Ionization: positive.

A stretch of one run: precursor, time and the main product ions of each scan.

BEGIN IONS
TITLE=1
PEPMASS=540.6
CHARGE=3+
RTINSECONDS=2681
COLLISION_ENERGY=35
195.0 39
284.3 42
288.8 100
305.1 32
327.1 34
341.1 16
342.8 21
357.2 15
358.8 20
359.5 19
366.0 52
405.4 20
452.7 28
512.3 22
522.8 17
526.0 68
532.5 19
626.2 15
END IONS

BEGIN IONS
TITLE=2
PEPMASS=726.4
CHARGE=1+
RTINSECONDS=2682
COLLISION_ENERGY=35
295.6 12
317.9 5
377.6 7
392.2 11
412.2 5
462.7 5
491.9 5
560.3 5
563.2 10
570.8 9
581.8 9
608.4 100
609.3 74
628.6 7
648.0 5
707.3 15
708.3 26
END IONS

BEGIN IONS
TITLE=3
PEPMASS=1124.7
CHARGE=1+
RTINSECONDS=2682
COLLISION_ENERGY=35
994.5 6
995.6 7
1038.6 4
1065.7 77
1066.7 100
1105.7 18
1106.7 23
END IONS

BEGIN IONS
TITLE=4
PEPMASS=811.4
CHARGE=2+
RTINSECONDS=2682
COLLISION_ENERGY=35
666.2 15
667.0 4
680.2 53
681.0 16
722.4 7
723.1 12
728.1 6
736.3 42
737.1 100
788.2 19
788.9 8
794.2 7
1065.4 7
1066.5 5
1164.5 11
1165.5 16
1221.6 6
1222.6 9
END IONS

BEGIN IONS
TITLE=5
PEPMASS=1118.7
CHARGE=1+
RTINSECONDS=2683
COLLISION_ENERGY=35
415.2 37
502.5 18
543.3 21
610.3 39
654.4 61
670.3 26
721.5 95
722.6 41
795.6 83
849.3 56
910.5 72
928.6 52
941.9 23
948.6 17
962.7 33
985.8 26
1008.5 27
1090.0 100
END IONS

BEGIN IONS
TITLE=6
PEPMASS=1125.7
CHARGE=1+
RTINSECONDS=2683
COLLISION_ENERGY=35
995.5 6
1066.6 100
1067.7 53
1106.7 21
1107.7 14
END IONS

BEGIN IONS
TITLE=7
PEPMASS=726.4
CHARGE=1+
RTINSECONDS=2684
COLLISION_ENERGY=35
295.9 7
366.4 7
430.3 8
443.2 11
470.5 10
482.5 7
516.4 14
528.4 9
557.7 11
608.5 71
609.3 100
610.3 16
630.4 6
671.5 8
693.4 8
705.1 7
707.6 37
710.4 8
END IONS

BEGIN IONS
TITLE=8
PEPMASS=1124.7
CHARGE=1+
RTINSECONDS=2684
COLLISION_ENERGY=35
994.6 5
995.6 7
1038.7 5
1065.6 45
1066.6 100
1105.7 10
1106.7 27
END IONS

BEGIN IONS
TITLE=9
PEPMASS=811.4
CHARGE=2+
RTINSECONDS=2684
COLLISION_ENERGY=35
666.1 15
680.1 45
681.0 10
722.7 13
727.7 4
736.6 100
737.5 18
788.1 18
793.2 8
794.1 5
801.7 5
994.4 4
1065.5 7
1066.5 5
1164.6 16
1165.6 13
1221.6 7
END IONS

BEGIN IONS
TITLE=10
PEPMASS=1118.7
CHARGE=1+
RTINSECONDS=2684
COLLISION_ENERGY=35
528.1 14
625.8 33
632.7 21
719.3 11
733.5 30
781.5 8
829.5 75
845.3 33
872.0 100
896.8 10
962.6 12
971.5 80
1064.9 56
1075.7 42
1091.6 78
1100.5 43
END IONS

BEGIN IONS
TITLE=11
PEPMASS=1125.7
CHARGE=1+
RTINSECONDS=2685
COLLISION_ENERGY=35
995.6 9
996.7 5
1038.7 4
1066.1 29
1066.8 100
1067.6 80
1096.6 5
1106.6 29
1107.6 22
END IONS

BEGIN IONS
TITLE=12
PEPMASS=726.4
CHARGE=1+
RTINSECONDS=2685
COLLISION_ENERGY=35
351.3 6
466.4 4
557.2 9
607.4 7
608.3 76
609.4 100
618.8 8
627.7 4
666.5 5
667.6 11
703.5 4
END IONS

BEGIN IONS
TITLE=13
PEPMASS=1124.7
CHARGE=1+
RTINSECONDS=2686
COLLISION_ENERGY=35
994.5 8
995.7 8
1037.6 4
1038.7 4
1065.7 100
1066.7 92
1105.7 21
1106.7 22
END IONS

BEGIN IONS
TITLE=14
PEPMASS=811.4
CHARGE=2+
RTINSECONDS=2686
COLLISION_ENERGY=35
666.1 15
680.1 61
681.0 15
722.7 19
736.3 66
737.1 100
788.1 24
788.9 9
793.3 10
794.1 5
801.8 7
1065.5 7
1066.5 6
1164.6 19
1165.5 13
1166.5 7
1221.5 7
1222.6 7
END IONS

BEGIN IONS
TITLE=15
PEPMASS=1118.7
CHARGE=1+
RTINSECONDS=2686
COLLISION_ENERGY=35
512.2 61
654.5 16
666.4 20
694.1 34
718.6 47
776.8 64
779.7 29
799.2 79
816.3 22
833.4 70
874.6 61
966.6 55
976.8 28
994.4 30
1004.3 36
1023.6 33
1089.5 50
1091.6 100
END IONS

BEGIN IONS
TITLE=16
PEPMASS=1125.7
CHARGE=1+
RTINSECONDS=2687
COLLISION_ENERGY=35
995.7 4
996.6 7
1066.6 74
1067.6 100
1106.6 16
1107.7 24
END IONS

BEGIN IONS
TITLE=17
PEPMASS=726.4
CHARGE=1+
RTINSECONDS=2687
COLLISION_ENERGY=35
262.4 6
264.1 5
319.3 6
344.4 6
362.2 8
420.4 9
445.5 16
482.0 5
559.3 4
608.6 100
609.5 73
627.1 5
667.5 17
692.7 6
694.6 12
703.5 5
708.6 5
709.4 5
END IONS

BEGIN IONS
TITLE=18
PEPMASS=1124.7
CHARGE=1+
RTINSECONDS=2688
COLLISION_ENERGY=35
994.6 6
995.7 8
1038.6 5
1065.7 72
1066.7 100
1105.7 17
1106.6 24
END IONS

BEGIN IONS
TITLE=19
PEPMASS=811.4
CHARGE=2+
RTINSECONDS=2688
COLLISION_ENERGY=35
665.9 8
666.7 6
680.1 49
681.0 14
722.7 13
728.1 5
736.7 100
737.6 18
788.2 17
793.0 4
793.8 5
801.7 5
1065.6 6
1066.5 4
1164.5 13
1165.6 15
1221.5 5
1222.6 6
END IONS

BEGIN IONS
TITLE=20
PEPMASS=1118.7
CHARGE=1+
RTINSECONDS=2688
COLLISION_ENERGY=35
718.6 35
725.1 100
749.7 30
771.3 37
775.7 65
781.2 42
833.6 28
881.5 47
887.4 8
910.7 69
962.7 39
1008.7 51
1074.3 51
1081.5 51
1088.5 16
1091.7 14
END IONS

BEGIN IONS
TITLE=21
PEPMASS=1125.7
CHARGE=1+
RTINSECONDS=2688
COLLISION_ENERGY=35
995.5 6
996.6 7
1039.7 5
1065.9 7
1066.8 86
1067.7 100
1097.6 4
1106.6 15
1107.7 31
END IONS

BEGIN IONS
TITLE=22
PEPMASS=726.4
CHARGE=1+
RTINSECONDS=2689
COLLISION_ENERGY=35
378.5 7
469.4 5
514.5 5
547.5 7
560.6 10
563.1 8
608.3 48
609.4 100
622.8 9
627.5 5
662.0 5
667.2 14
679.0 7
682.6 5
685.5 10
708.0 11
708.6 7
710.3 5
END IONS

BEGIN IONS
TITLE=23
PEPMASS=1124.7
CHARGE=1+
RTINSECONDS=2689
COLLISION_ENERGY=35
994.6 8
995.7 6
1065.7 100
1066.6 83
1105.7 24
1106.6 22
END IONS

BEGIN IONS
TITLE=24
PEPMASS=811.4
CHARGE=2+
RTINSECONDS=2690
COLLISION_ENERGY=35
666.0 9
679.8 21
680.5 33
722.3 6
723.1 8
736.6 100
737.6 18
788.2 17
789.0 4
793.4 9
1065.5 6
1066.4 4
1164.5 13
1165.6 11
1221.6 6
1222.6 5
END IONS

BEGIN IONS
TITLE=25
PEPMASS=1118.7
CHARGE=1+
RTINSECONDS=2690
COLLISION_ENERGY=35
500.0 24
735.5 60
748.2 43
865.4 71
876.8 37
930.8 27
948.7 100
962.8 58
1005.7 36
1008.9 30
1023.7 37
1059.9 25
1078.3 24
1087.8 63
1088.6 18
1091.8 37
1099.6 17
1100.6 32
END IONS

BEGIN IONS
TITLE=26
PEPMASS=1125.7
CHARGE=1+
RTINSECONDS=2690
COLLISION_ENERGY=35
995.6 7
1065.8 10
1066.7 100
1067.6 68
1106.6 25
1107.7 18
END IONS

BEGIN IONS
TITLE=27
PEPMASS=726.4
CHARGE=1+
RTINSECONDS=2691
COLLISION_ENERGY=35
415.8 6
447.9 11
514.1 5
549.5 9
608.5 50
609.4 100
612.9 5
617.4 6
644.2 7
667.6 12
680.7 7
685.1 15
688.5 8
695.4 6
703.0 5
704.1 8
707.5 8
708.6 7
END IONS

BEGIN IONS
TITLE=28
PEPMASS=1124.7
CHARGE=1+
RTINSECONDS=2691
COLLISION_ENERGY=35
994.6 7
995.7 7
1037.7 4
1065.6 100
1066.6 91
1105.7 24
1106.7 23
END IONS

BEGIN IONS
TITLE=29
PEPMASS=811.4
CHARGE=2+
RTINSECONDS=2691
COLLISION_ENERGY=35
666.3 15
680.2 41
681.0 15
722.8 9
728.0 5
736.8 100
737.5 21
787.9 6
788.5 19
793.2 6
794.0 7
1066.5 10
1164.5 10
1165.6 16
1166.6 7
1222.6 4
END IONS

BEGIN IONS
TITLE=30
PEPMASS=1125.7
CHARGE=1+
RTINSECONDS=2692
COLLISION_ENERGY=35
995.6 5
996.7 8
1066.6 73
1067.6 100
1106.6 15
1107.7 28
END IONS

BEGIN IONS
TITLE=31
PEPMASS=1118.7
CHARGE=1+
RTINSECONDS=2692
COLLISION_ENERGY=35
500.3 17
601.2 15
604.2 19
612.7 30
648.6 38
667.3 13
669.0 45
810.8 5
855.8 19
879.6 18
919.3 34
961.8 18
964.2 27
1008.6 59
1034.4 33
1075.5 34
1091.5 89
1101.8 100
END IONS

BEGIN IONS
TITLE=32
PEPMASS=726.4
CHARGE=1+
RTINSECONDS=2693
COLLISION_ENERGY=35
304.5 6
375.1 6
463.0 9
465.7 8
484.2 7
510.6 7
568.6 6
608.2 54
609.3 100
640.7 13
647.2 8
651.5 11
665.6 8
667.5 9
685.4 14
689.5 8
707.5 28
708.5 27
END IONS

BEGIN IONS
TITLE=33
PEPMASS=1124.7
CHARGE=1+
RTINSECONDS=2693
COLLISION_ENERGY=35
994.5 5
995.6 6
1065.6 65
1066.6 100
1105.8 15
1106.7 22
END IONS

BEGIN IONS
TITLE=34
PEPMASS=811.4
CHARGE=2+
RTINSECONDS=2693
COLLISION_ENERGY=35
666.2 12
680.1 45
681.0 9
722.4 6
723.2 7
727.7 5
736.7 100
737.5 20
787.8 7
788.6 14
793.2 8
794.1 6
1065.6 7
1066.5 5
1164.5 15
1165.5 13
1221.6 6
1222.6 5
END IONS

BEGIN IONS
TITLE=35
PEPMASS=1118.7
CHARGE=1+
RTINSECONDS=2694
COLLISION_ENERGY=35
470.2 9
662.6 6
776.4 11
795.5 7
815.3 14
825.5 9
881.6 6
895.2 28
906.5 13
909.5 5
930.6 8
962.4 10
971.7 13
976.9 12
1006.1 19
1033.1 6
1074.7 11
1091.8 100
END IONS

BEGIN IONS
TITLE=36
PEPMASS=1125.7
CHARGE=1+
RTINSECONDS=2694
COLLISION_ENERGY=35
995.7 8
996.6 4
1038.7 4
1066.1 21
1066.7 100
1067.6 67
1106.6 27
1107.6 17
END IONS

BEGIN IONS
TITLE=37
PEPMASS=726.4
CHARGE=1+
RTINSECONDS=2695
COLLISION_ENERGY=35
388.3 5
399.7 6
428.1 9
432.7 6
446.4 7
469.2 9
487.3 5
499.4 13
544.5 4
564.1 10
608.4 68
609.3 100
628.2 14
637.6 12
668.0 5
685.9 10
701.8 11
708.5 39
END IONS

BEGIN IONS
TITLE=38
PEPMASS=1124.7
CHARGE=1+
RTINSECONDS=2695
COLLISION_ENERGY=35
994.6 7
995.7 6
1065.7 100
1066.6 84
1105.7 24
1106.7 22
END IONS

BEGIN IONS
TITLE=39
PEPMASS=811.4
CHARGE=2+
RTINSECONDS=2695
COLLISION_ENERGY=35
666.1 20
680.1 63
681.0 12
722.7 12
727.8 6
736.3 69
737.0 100
788.2 25
793.1 7
793.8 7
801.7 6
1065.6 9
1066.5 7
1164.5 20
1165.6 17
1166.5 5
1221.6 6
1222.6 6
END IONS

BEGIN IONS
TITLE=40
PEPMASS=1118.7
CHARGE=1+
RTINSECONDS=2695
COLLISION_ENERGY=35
625.4 11
675.2 69
736.6 40
759.5 41
763.6 18
808.4 20
871.9 39
962.6 65
1005.3 30
1008.4 100
1043.9 27
1048.8 92
1082.8 31
1089.8 40
1090.8 45
1091.6 57
END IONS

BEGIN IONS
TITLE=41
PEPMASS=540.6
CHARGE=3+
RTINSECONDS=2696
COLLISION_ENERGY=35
233.5 39
283.4 36
324.1 20
327.2 100
340.4 16
360.2 25
368.5 23
386.2 23
394.3 20
404.4 96
426.1 17
460.2 44
491.3 16
519.7 31
521.7 36
529.2 23
680.0 60
993.4 23
END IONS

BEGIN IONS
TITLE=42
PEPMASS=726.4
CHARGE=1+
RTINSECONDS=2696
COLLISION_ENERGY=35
468.3 5
495.6 5
538.5 5
584.4 9
608.3 65
609.3 100
645.2 10
667.1 5
698.4 5
707.3 5
708.6 21
END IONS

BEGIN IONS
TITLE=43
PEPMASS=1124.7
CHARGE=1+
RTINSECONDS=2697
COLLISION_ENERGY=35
994.6 6
995.6 6
1065.6 74
1066.6 100
1096.6 4
1105.7 16
1106.6 28
END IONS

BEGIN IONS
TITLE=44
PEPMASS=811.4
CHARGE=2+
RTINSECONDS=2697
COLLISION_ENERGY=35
666.2 15
667.1 5
679.8 19
680.5 44
722.7 13
736.3 38
737.0 100
738.0 5
787.8 6
788.6 22
793.7 11
1065.5 7
1066.6 5
1164.5 18
1165.5 16
1166.7 6
1221.6 5
1222.5 7
END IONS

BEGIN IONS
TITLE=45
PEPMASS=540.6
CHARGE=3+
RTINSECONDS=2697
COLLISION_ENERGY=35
311.4 100
320.2 58
346.3 50
396.5 29
414.6 33
425.2 56
426.4 47
441.1 31
444.9 44
480.2 49
482.5 37
497.6 47
499.8 29
509.4 93
512.2 76
526.1 32
736.9 83
808.4 46
END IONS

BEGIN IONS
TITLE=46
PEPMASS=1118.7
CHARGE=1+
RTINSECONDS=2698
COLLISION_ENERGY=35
573.6 12
682.6 11
746.3 23
768.4 16
799.3 9
828.8 26
877.5 46
879.7 7
881.5 5
892.9 13
910.5 15
962.8 100
980.4 26
1091.6 17
END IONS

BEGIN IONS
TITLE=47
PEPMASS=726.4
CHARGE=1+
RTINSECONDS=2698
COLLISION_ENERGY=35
407.2 4
443.8 8
445.5 4
463.4 4
469.4 8
563.0 5
608.2 34
608.8 8
609.4 100
685.5 5
707.6 6
708.5 12
END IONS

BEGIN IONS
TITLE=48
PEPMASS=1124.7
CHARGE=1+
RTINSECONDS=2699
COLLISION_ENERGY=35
994.6 5
995.6 6
1038.7 4
1065.7 82
1066.6 100
1096.7 4
1105.6 18
1106.6 25
END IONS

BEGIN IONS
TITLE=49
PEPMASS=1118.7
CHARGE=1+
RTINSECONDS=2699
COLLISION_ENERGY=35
544.1 47
631.7 6
653.5 31
666.1 13
681.6 14
712.9 17
760.8 12
763.5 13
776.2 69
778.6 6
779.5 8
877.6 14
949.1 34
962.7 42
992.0 8
1091.5 100
1103.4 57
END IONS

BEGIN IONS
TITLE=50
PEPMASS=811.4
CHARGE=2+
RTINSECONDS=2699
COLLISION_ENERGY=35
666.1 12
680.1 48
680.9 7
722.6 11
727.7 6
736.6 100
737.4 19
787.9 10
788.6 13
793.1 7
793.9 5
1065.5 5
1066.5 4
1164.6 17
1165.6 10
1166.5 4
1221.5 6
END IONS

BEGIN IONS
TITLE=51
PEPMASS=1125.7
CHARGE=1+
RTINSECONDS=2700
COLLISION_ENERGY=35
995.6 8
996.6 7
1066.0 17
1066.7 98
1067.6 100
1106.6 24
1107.7 25
END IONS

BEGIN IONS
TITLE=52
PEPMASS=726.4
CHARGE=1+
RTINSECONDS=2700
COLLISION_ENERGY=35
375.6 4
483.0 6
591.8 9
608.4 49
609.4 100
626.0 5
679.8 10
708.2 8
END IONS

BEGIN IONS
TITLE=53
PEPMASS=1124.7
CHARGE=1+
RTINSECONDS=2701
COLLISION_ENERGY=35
994.6 5
995.6 6
1038.7 5
1065.6 47
1066.6 100
1105.8 13
1106.7 22
END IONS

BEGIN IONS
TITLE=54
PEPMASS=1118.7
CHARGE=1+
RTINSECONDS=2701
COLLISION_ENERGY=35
423.4 10
540.5 39
622.5 21
722.1 60
868.8 29
895.4 14
911.0 20
925.1 25
926.7 25
945.4 38
955.4 38
962.6 51
1008.5 31
1045.5 48
1075.7 100
1089.8 26
1091.6 8
1102.0 45
END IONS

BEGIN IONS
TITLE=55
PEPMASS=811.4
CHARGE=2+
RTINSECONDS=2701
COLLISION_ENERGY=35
666.2 14
680.1 50
681.0 11
722.7 15
728.4 5
736.7 100
737.5 24
788.2 18
793.2 4
794.0 5
801.8 5
1065.5 7
1066.6 5
1164.6 13
1165.5 13
1166.5 5
1221.6 6
1222.7 8
END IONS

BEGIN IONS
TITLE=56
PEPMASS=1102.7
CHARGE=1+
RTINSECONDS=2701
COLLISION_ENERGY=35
339.3 5
485.3 31
486.3 21
504.2 6
514.0 5
607.2 13
647.2 23
648.2 18
665.3 100
666.4 54
891.3 7
892.4 15
893.3 8
971.6 6
1043.5 11
1044.6 14
1083.6 18
1084.6 31
END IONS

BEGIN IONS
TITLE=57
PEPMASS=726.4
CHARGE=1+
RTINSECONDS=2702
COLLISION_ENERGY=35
328.2 7
411.8 8
499.1 20
557.0 8
571.4 15
588.7 8
607.3 6
608.2 24
609.3 100
614.9 9
637.7 9
680.7 4
681.7 8
707.4 7
END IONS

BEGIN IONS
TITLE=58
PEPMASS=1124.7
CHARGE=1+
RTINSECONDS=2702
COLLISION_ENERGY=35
994.5 5
995.7 6
1038.6 5
1065.6 54
1066.6 100
1105.7 13
1106.7 26
END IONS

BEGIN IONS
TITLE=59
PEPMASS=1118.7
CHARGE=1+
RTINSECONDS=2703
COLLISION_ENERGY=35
477.2 64
654.7 60
663.2 55
721.4 14
753.6 24
833.5 53
834.7 61
849.8 71
925.6 45
962.7 100
964.6 58
1008.4 65
1047.5 57
1074.5 34
1091.6 25
END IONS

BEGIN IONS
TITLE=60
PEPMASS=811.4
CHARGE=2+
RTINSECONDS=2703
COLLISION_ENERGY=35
666.1 11
680.1 47
681.1 6
722.7 12
723.6 4
727.8 5
736.6 100
737.5 22
787.9 8
788.5 13
793.3 9
794.0 6
801.9 7
1065.5 5
1066.6 5
1164.6 15
1165.6 12
1222.6 5
END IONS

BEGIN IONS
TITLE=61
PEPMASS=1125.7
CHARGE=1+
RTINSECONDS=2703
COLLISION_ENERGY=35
995.6 7
996.7 6
1038.7 4
1066.6 100
1067.6 89
1106.6 22
1107.7 22
END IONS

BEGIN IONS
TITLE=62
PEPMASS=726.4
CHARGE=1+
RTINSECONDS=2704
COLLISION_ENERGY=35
298.1 5
310.6 5
341.0 16
433.3 6
502.3 12
552.6 19
564.3 6
606.4 12
607.4 4
608.3 32
609.4 100
625.8 4
663.5 11
679.4 5
680.1 9
684.8 9
690.4 10
708.3 12
END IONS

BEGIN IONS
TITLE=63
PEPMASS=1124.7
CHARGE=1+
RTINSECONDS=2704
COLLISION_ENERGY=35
994.6 8
995.7 8
1065.7 98
1066.7 100
1105.7 23
1106.7 26
END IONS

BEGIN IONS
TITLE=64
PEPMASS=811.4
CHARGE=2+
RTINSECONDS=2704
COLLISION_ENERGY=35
666.2 14
680.2 64
681.0 10
722.6 16
728.1 7
736.3 51
737.1 100
788.2 21
788.9 8
793.1 7
793.8 7
1065.5 9
1066.5 7
1164.5 19
1165.6 15
1166.6 6
1221.5 6
1222.6 7
END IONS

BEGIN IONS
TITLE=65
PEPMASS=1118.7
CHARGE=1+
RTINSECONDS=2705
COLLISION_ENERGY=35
339.4 46
431.4 100
588.4 99
664.2 18
732.0 25
748.7 43
764.5 10
816.4 18
829.0 25
880.6 57
916.9 77
922.5 71
986.0 25
1008.5 97
1076.1 42
1082.6 27
1091.7 90
END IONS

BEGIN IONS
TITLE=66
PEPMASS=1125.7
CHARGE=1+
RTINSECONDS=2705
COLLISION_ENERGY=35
995.6 4
996.7 6
1066.0 12
1066.6 72
1067.6 100
1106.6 19
1107.7 25
END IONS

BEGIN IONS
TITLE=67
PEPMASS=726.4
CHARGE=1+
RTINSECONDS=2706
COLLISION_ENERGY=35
560.1 7
575.4 4
608.2 46
609.3 100
635.7 6
661.6 5
703.5 13
707.7 9
708.5 4
END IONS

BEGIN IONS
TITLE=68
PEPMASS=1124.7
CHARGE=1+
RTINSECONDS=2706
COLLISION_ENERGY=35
994.6 5
995.6 7
1065.6 76
1066.7 100
1105.6 16
1106.7 23
END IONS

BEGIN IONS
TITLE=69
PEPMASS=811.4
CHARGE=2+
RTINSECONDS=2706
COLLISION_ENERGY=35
666.1 13
680.2 60
722.6 13
727.7 5
736.6 100
737.4 16
788.2 24
789.1 5
793.1 8
794.1 6
801.7 5
1065.5 8
1066.6 4
1164.5 16
1165.5 10
1221.6 8
1222.7 5
END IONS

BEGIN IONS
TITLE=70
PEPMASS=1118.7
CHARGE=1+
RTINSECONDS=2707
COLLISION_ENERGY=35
489.6 18
538.2 8
736.7 35
745.7 11
776.1 45
877.6 5
989.2 12
1008.6 100
1089.6 47
1090.4 36
1091.8 30
END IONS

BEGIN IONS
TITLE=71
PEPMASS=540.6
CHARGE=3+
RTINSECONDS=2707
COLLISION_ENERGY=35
301.3 35
305.1 23
311.5 93
327.4 34
332.4 27
341.3 93
375.3 70
405.7 83
412.6 39
423.2 28
438.2 94
449.1 100
472.0 33
482.6 22
494.8 24
522.1 67
522.9 29
627.1 44
END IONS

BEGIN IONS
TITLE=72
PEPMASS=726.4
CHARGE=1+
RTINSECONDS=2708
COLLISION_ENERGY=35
390.2 5
471.3 10
488.6 10
497.0 9
503.7 6
517.7 6
572.6 5
596.6 8
608.2 43
609.4 100
625.3 11
627.2 12
629.8 5
685.0 8
708.2 14
END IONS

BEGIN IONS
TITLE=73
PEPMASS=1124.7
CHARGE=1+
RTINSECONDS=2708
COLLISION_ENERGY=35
994.6 5
995.7 7
1065.6 63
1066.6 100
1105.7 13
1106.6 26
END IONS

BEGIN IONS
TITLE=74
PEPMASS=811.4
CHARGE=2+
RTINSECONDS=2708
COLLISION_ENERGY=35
666.0 15
680.1 52
681.1 8
722.7 10
736.7 100
737.5 17
788.1 16
789.1 5
793.0 4
793.8 5
802.0 6
1065.5 6
1066.6 4
1164.6 17
1165.6 10
1166.5 5
1221.6 8
1222.6 5
END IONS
